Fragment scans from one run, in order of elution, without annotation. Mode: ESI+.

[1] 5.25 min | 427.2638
155.0116	8
198.0524	5
211.2024	10
216.0621	7
254.2423	9
285.2398	100
286.2401	18
333.0720	8
365.2073	8
408.2448	19

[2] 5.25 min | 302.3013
82.0732	6
87.0456	5
106.0861	5
240.2663	11
263.7330	5
272.1275	5
278.9644	5
285.3071	9
296.9893	5
302.3022	100

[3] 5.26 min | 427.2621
216.0569	5
254.2470	19
285.2385	100
286.2413	18
365.2041	9
371.1534	4
408.2473	21
409.2482	4

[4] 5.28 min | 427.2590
198.0549	5
216.0620	5
254.2414	21
285.2388	100
286.2459	25
320.1602	5
365.2049	9
366.2168	8
408.2503	14
427.2617	12

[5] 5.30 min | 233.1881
131.0860	8
156.0716	9
161.0864	9
165.0461	9
188.0815	9
191.0202	8
209.0454	9
211.1329	8
217.1570	24
233.1859	100

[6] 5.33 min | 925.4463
152.0708	26
313.2742	63
314.2743	21
454.2861	16
532.3007	100
533.3005	22
580.3228	16
907.4478	15
922.0059	38
925.4563	58

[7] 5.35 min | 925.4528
122.0571	12
152.0705	14
313.2737	79
314.2715	28
454.2883	12
532.2964	100
533.3008	17
562.3123	20
922.0067	16
925.4518	62

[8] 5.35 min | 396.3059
144.1028	9
157.0994	11
203.1403	10
276.1551	12
368.0787	9
375.6532	11
379.1966	9
394.2578	9
394.3080	16
396.3059	100

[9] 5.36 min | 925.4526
152.0701	31
313.2705	92
314.2756	39
514.2870	18
532.2975	100
533.2983	41
562.3140	24
778.3959	18
906.4424	15
925.4515	61

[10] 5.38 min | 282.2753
83.0878	10
86.0646	8
194.9812	8
212.2292	8
227.1532	8
255.1619	11
264.2654	17
270.0824	9
270.1184	10
282.2758	100

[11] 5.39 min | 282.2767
97.0989	6
126.0885	9
147.1154	7
149.0116	7
165.1637	6
215.0209	7
231.0558	7
250.9053	9
252.2731	12
282.2744	100

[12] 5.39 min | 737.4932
169.0274	3
184.0697	8
381.1688	3
400.1187	4
408.8696	3
553.6672	3
570.1501	4
666.1868	3
722.9844	3
737.4966	100

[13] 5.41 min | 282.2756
83.0857	10
95.0851	6
135.0785	7
149.0111	9
162.9682	8
229.9744	7
252.2669	10
264.2649	10
266.2538	8
282.2753	100

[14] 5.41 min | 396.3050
85.0284	40
112.9880	9
123.1161	7
141.0166	8
149.0129	14
167.0218	13
230.0484	9
235.1104	8
394.2961	14
396.3033	100

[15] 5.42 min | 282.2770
83.0876	5
121.1059	5
141.1312	5
176.0428	4
194.1045	5
240.9044	5
252.2683	18
267.9264	7
277.0932	5
282.2755	100

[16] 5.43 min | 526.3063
173.0239	27
219.1341	10
262.9211	10
303.1844	10
311.3887	9
341.3022	100
342.3106	20
421.2705	12
508.3031	13
524.2859	10

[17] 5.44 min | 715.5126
115.0708	14
117.0900	100
175.1302	82
176.1320	15
233.1702	47
291.2113	24
291.9622	10
623.9905	10
712.3621	10
715.5146	19

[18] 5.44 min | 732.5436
99.0772	56
126.9499	39
175.1342	42
184.0706	61
257.1527	51
408.4844	39
476.5262	37
478.5628	46
730.4479	50
732.5395	100

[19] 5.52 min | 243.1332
85.0284	7
135.1199	8
161.0423	6
177.9329	6
189.9789	11
203.9559	6
210.1161	7
215.1112	7
226.2225	8
243.1327	100

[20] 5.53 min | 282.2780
81.0673	8
83.0865	9
121.0969	8
133.0627	7
212.1429	8
213.0575	12
221.1468	8
243.1246	8
252.2639	12
282.2767	100

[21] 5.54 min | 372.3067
85.0294	17
86.0325	7
119.1334	4
268.2182	4
311.2129	7
313.2294	7
342.1205	4
358.9760	5
370.2980	16
372.3085	100

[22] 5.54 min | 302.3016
88.0439	3
95.0839	5
111.1149	3
211.2003	4
252.2633	12
264.2630	4
282.2780	100
283.2811	37
284.2854	13
299.0516	4

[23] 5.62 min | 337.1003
146.0509	8
159.0370	7
203.1076	7
215.1133	8
249.1990	10
265.1753	6
272.3200	9
307.1615	8
313.2661	6
337.1004	100

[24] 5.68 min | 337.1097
85.0280	92
133.0486	69
190.9590	58
196.9462	94
206.8911	69
233.9500	69
249.0836	86
279.1682	56
282.9785	72
330.1753	100

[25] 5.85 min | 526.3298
106.0456	11
142.9369	86
155.0031	9
173.0188	33
341.2124	12
341.2996	100
342.3051	30
421.2717	17
449.2043	9
508.2948	15

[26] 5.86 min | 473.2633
195.0033	18
308.9483	11
313.2701	34
333.6646	9
353.2606	8
388.9470	10
433.2255	100
451.7419	14
467.1982	9
473.2640	15

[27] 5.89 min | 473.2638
195.0030	15
210.9682	11
234.9080	10
313.2703	60
393.1567	11
415.2180	12
433.2294	100
449.1921	17
451.7408	12
467.2052	11

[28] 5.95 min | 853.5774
126.0550	3
313.2723	8
399.2561	5
404.7424	4
421.2309	4
422.2292	3
426.3178	5
437.2736	3
454.2879	10
853.5805	100

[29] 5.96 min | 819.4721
184.0711	31
321.1419	5
379.0563	5
421.1772	10
421.2292	100
422.2277	17
521.1620	8
701.2419	5
813.5676	6
815.7054	7

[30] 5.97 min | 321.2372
91.0524	8
125.1293	6
154.9489	8
238.9595	5
244.0870	6
263.1600	5
268.1136	5
273.1324	6
319.2175	13
321.2342	100

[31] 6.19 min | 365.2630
127.0890	6
135.1168	6
157.0343	6
203.0201	5
285.2792	6
297.9581	6
304.2339	5
321.0416	6
339.2260	6
365.2675	100

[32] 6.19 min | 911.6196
177.0897	8
237.9958	6
246.1097	6
267.0608	7
325.0720	6
353.1921	8
457.7421	8
518.2682	7
654.1769	6
911.6232	100

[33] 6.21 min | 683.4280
137.1315	10
194.9829	13
200.1000	9
209.1148	10
385.1726	14
565.5297	12
617.0563	10
659.2859	11
680.4354	15
683.4283	100

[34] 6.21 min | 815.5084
86.0965	4
184.0724	100
185.0826	4
552.5231	3
552.6748	4
690.6571	3
729.3959	5
773.1626	4
813.6810	24
815.5056	36

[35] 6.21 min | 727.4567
324.1883	9
346.7055	8
375.1981	8
405.0173	11
451.3929	8
491.0154	8
562.0101	8
651.4083	8
693.5250	8
727.4578	100

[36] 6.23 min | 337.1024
93.0684	10
95.0848	9
125.0604	10
193.0775	8
208.0955	7
221.2310	12
248.1167	9
263.1066	8
328.6773	10
337.1016	100

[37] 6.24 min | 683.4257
159.1119	3
295.2888	2
317.1292	3
406.0750	2
557.2913	3
591.3347	3
596.1234	3
597.3210	4
624.5786	3
683.4316	100

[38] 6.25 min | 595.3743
75.0441	4
163.0048	8
171.0533	6
234.9627	5
339.2823	5
416.2314	5
441.1904	5
473.2214	5
509.2746	7
595.3773	100

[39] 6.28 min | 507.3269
117.9976	4
170.0892	3
177.8017	4
195.0146	4
224.9575	3
299.0896	3
313.1072	4
358.7034	3
475.0395	3
507.3304	100

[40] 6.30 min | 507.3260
142.0267	1
184.0685	1
292.9980	1
369.3516	2
375.2552	2
421.2206	2
450.0425	1
459.3342	1
485.3446	1
507.3290	100

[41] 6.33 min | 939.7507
321.2094	6
339.2182	33
340.2218	9
345.2353	6
357.2296	42
358.2326	8
375.2402	19
639.4854	100
640.4885	40
641.4919	8

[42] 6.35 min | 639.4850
137.0620	5
321.2055	33
339.2206	100
340.2212	17
341.2241	5
357.2313	82
358.2331	12
375.2405	52
376.2403	10
639.4843	88

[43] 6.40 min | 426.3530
85.0280	34
95.0902	5
144.0998	6
322.3381	4
368.2842	4
387.2015	4
424.2581	5
424.3424	11
424.7839	4
426.3549	100

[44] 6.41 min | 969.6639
86.0956	9
194.8675	11
251.0113	14
331.1957	10
419.2516	9
514.1315	9
678.9728	10
781.3787	12
785.8318	10
969.6545	100

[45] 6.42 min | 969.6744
193.0322	12
271.8857	7
277.0232	9
374.2297	8
476.0344	9
631.1084	7
758.9593	9
876.8795	8
928.3180	7
969.6768	100

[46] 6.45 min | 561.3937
254.9914	9
309.1995	9
452.9230	8
477.0198	8
477.9631	9
504.8559	11
519.7196	9
526.2096	9
558.7330	8
561.3960	100

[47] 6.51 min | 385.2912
143.0860	4
148.0614	4
163.0722	6
169.0290	5
185.0018	4
219.9398	5
256.0806	5
355.1926	4
367.7503	7
385.2903	100

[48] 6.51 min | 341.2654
77.1126	8
85.0277	6
112.9855	6
255.1621	8
277.2048	10
306.9673	10
308.9356	9
312.6608	8
323.2435	9
341.2652	100

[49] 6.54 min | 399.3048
85.0284	35
110.9537	11
131.0020	11
199.0712	7
229.0736	8
299.1510	7
343.2589	7
366.9975	7
368.9738	8
399.3029	100

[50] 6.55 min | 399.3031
85.0287	33
96.0898	7
144.0983	6
169.0296	6
257.2624	6
264.2693	7
311.2029	6
341.2661	9
356.9908	9
399.3062	100

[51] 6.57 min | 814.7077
184.0727	100
185.0771	7
554.5604	4
810.6384	5

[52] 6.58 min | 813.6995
124.9959	5
184.0721	100
813.6874	13

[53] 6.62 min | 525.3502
88.0412	18
133.0836	12
173.0210	13
184.0694	18
267.2679	18
341.3082	84
342.3076	28
421.2710	24
508.3068	14
525.3513	100

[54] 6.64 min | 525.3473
106.0492	27
155.0145	13
173.0202	14
341.3042	77
342.3106	14
354.2979	9
421.2701	21
422.2744	12
452.2014	8
525.3478	100

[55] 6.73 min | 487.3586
189.0849	7
192.9576	5
197.8322	7
205.1256	8
220.0610	6
299.1339	7
313.2694	17
337.2080	8
430.0662	7
487.3610	100

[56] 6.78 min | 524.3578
106.0477	30
124.9973	18
173.0214	34
184.0731	85
341.3036	100
342.3052	25
421.2663	52
508.3061	15
522.3533	13
524.3632	50

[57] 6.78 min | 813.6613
125.0014	4
184.0729	100
185.0762	6

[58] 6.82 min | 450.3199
148.0468	7
205.9710	7
242.1488	7
284.0141	7
313.2556	9
358.3171	8
360.3220	12
361.3327	12
428.0535	7
450.3218	100

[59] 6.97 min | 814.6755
184.0731	100
185.0762	10
811.6754	3
814.6859	12

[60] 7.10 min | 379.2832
81.0332	10
90.0655	7
90.9765	7
223.0515	7
234.1484	8
250.0848	7
328.8894	9
340.9521	6
364.3060	9
379.2781	100

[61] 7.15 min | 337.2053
86.0971	63
113.0725	85
165.0008	63
167.0028	85
174.9942	100
190.0112	66
197.0098	61
199.0261	68
217.0390	66
254.0762	78

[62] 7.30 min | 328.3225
159.9603	4
173.0371	6
204.0083	5
258.0284	5
268.2577	8
285.2871	5
310.3089	9
311.2918	11
326.3810	10
328.3256	100

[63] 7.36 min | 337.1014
139.0748	7
169.0074	9
179.0108	5
189.0371	7
208.8895	4
218.8672	6
239.2481	10
248.8725	6
335.2898	8
337.1026	100

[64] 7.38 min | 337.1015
95.0825	8
199.0019	8
212.8609	5
232.9047	6
235.0421	6
252.9258	8
274.8886	7
319.2816	7
335.1167	7
337.1062	100

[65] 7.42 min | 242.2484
84.0811	8
85.1068	9
97.1008	8
110.1068	6
206.1348	11
207.1370	9
226.1754	8
242.2503	100

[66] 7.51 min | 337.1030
109.0939	5
153.1200	6
181.8669	5
214.8662	8
303.7368	7
319.2793	6
331.2140	13
332.1974	6
335.2335	7
337.1064	100

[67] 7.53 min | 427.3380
85.0313	9
120.0816	24
166.0889	28
185.0099	6
191.1745	6
261.0581	6
273.1663	5
307.2004	6
325.2368	6
427.3417	100

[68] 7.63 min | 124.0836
81.0686	4
82.9304	3
83.0567	3
124.0873	100

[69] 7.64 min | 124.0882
84.0460	9
84.0594	6
116.9688	6
124.0880	100

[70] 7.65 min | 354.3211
117.0726	18
131.0866	13
171.0610	11
313.2864	17
314.2999	16
331.3037	100
332.3023	18
333.3137	13
335.1923	11
354.3261	48

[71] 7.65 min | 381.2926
89.1074	73
91.0546	66
116.9851	59
197.9957	100
199.0258	76
212.9843	100
231.1536	90
247.1120	76
339.1803	68
340.1790	100

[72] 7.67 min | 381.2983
81.0675	6
95.0180	6
109.1002	24
207.1712	7
226.0672	6
306.3134	6
334.2238	6
357.2008	8
358.1822	6
381.2997	100

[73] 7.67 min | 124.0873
115.9602	3
124.0880	100

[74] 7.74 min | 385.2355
237.2268	8
264.2799	6
281.1172	7
303.2344	7
338.3427	12
339.3425	8
362.7395	6
379.8316	6
383.3259	6
385.2376	100

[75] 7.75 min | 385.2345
96.0879	5
191.0604	5
249.9046	4
278.1292	4
323.3191	4
338.3456	8
369.3379	4
383.2770	16
383.4489	9
385.2355	100

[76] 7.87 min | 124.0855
83.0602	7
107.0251	5
107.0603	5
115.9657	7
124.0867	100

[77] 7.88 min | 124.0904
83.0596	100

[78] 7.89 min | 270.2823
80.9482	71
83.0126	65
117.0892	88
184.8914	100
208.9380	65
230.1418	62
233.2245	62
247.9250	59
251.1649	50
252.7739	50

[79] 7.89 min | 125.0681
102.9684	27
115.9643	100
116.9743	33

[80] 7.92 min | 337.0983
90.9844	9
133.1031	9
160.0129	7
167.8721	8
272.8713	8
297.2500	6
316.9232	6
321.3208	7
335.2609	7
337.1017	100

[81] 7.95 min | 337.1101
107.0748	64
107.9707	67
119.0081	67
184.8925	79
197.8625	97
200.9672	55
237.0336	85
244.9841	61
295.1216	100
319.2420	76

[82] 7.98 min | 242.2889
85.1057	88
90.0408	100
97.1052	91
113.0951	51
120.9608	67
195.9543	40
220.0533	49
223.2042	51
228.8995	53
233.1150	42

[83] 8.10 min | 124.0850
83.0596	2
101.9495	2
115.9611	4
124.0872	100

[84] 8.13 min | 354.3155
95.0153	13
148.0865	8
255.2121	11
295.2813	13
296.2397	8
313.2933	23
331.3031	100
332.2986	8
349.3200	17
352.3545	13

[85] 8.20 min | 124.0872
83.0598	4
124.0863	100

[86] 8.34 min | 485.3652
140.0596	9
141.0916	8
184.8882	10
265.2440	8
289.1267	12
292.2996	11
313.2716	13
355.6550	11
482.5512	17
485.3595	100

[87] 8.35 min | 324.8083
83.0857	12
90.9790	8
140.0682	5
228.9028	9
251.9094	6
261.8941	8
284.2943	100
285.2990	17
305.2262	6
323.1404	7

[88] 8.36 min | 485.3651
79.0546	4
98.9840	4
226.9451	4
282.8094	4
302.8416	4
313.2738	11
326.2953	4
327.2117	4
354.8055	4
485.3641	100

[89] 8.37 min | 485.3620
90.9769	10
98.9840	6
190.0058	6
225.9134	6
272.8429	7
313.2605	13
330.7096	6
420.0091	7
482.8277	7
485.3611	100

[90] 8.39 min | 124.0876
83.0614	4
124.0871	100

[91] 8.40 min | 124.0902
83.0589	5
84.0440	3
84.0794	2
107.0619	1
115.9654	2
116.9688	1
124.0870	100

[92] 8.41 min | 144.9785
94.9425	6
103.0506	4
121.9666	100
131.9676	15
144.9794	19

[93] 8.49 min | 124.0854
83.0617	2
115.9672	3
124.0865	100

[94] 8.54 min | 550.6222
80.9518	5
140.0776	5
184.8913	12
207.9802	5
282.2834	5
298.3532	8
302.8386	5
505.8530	5
547.4416	5
550.6282	100

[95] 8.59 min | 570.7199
120.0921	9
133.0990	13
158.0997	10
180.8739	10
185.1320	19
187.1510	10
336.9227	11
469.3292	9
568.5699	31
570.7223	100

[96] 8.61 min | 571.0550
90.0645	11
114.0608	12
169.0985	14
197.0447	11
226.9586	13
282.2809	12
300.2881	11
568.5737	18
569.4462	13
571.0581	100

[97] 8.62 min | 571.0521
184.8891	13
200.9508	11
267.8527	6
300.2865	11
352.7982	6
470.1539	6
568.5671	14
568.6060	6
569.3715	6
571.0529	100

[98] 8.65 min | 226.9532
84.0795	6
90.9762	100
97.9887	6
117.9685	5
128.9714	11
129.9633	6
137.9837	7
158.9648	23
184.0974	8
204.9615	5

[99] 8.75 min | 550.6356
137.1077	38
184.8900	100
210.0784	37
216.9207	65
259.2041	48
259.8992	39
298.3441	59
299.3510	54
321.1773	42
534.6357	48

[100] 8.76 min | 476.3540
192.0474	47
193.0602	12
194.0394	8
199.1132	9
204.0425	8
220.0120	8
325.8252	10
378.2580	10
458.3492	47
476.3558	100

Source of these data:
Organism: Homo sapiens
Mass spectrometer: impact
Preparation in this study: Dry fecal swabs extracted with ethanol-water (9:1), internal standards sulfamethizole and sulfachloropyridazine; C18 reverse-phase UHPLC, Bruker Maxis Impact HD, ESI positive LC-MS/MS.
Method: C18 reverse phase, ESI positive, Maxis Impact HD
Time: day 18
Clinical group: healthy
Material: feces
Extract: ethanol-water (9:1)
Title: Malawi Legume Study
